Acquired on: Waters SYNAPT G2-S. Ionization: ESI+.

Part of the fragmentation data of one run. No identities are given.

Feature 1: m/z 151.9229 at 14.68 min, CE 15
* x=113.961 y=100
* x=127.053 y=56
* x=148.809 y=87

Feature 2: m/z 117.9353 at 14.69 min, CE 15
* x=89.777 y=100

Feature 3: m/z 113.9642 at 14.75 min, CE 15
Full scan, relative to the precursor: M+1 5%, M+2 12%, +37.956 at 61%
* x=66.835 y=100

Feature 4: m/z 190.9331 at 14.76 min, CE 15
* x=115.965 y=100
* x=122.078 y=43
* x=130.945 y=91
* x=133.907 y=74
* x=144.876 y=100

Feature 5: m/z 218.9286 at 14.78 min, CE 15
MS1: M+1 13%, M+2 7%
* x=96.960 y=17
* x=102.105 y=100
* x=109.012 y=20
* x=115.055 y=27
* x=133.911 y=26
* x=140.048 y=19
* x=143.073 y=26
* x=155.962 y=17
* x=176.113 y=25
* x=198.970 y=28

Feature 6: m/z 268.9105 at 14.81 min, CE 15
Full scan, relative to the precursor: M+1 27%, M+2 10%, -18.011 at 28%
* x=83.004 y=46
* x=108.995 y=48
* x=114.952 y=79
* x=151.922 y=73
* x=167.915 y=54
* x=176.885 y=52
* x=180.793 y=58
* x=182.942 y=100
* x=193.866 y=52
* x=236.132 y=39

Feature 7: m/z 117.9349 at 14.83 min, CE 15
* x=115.729 y=100

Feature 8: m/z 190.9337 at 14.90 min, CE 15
* x=73.945 y=27
* x=106.956 y=20
* x=107.049 y=26
* x=116.975 y=27
* x=132.905 y=100
* x=133.010 y=27
* x=135.943 y=20
* x=150.917 y=23
* x=189.071 y=38

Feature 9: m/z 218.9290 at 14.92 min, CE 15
* x=115.147 y=58
* x=116.975 y=31
* x=120.953 y=100
* x=132.905 y=33
* x=136.933 y=40
* x=141.089 y=49
* x=151.924 y=67
* x=154.934 y=44
* x=167.939 y=47
* x=201.068 y=38

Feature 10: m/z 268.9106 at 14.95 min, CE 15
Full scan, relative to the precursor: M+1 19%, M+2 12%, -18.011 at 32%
* x=130.091 y=57
* x=134.017 y=48
* x=150.916 y=58
* x=181.920 y=39
* x=186.869 y=84
* x=210.880 y=60
* x=213.878 y=100
* x=240.235 y=41
* x=245.170 y=44
* x=248.249 y=48

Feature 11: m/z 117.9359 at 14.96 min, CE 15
* x=85.693 y=100

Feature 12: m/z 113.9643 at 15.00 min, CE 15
* x=71.354 y=83
* x=108.504 y=100
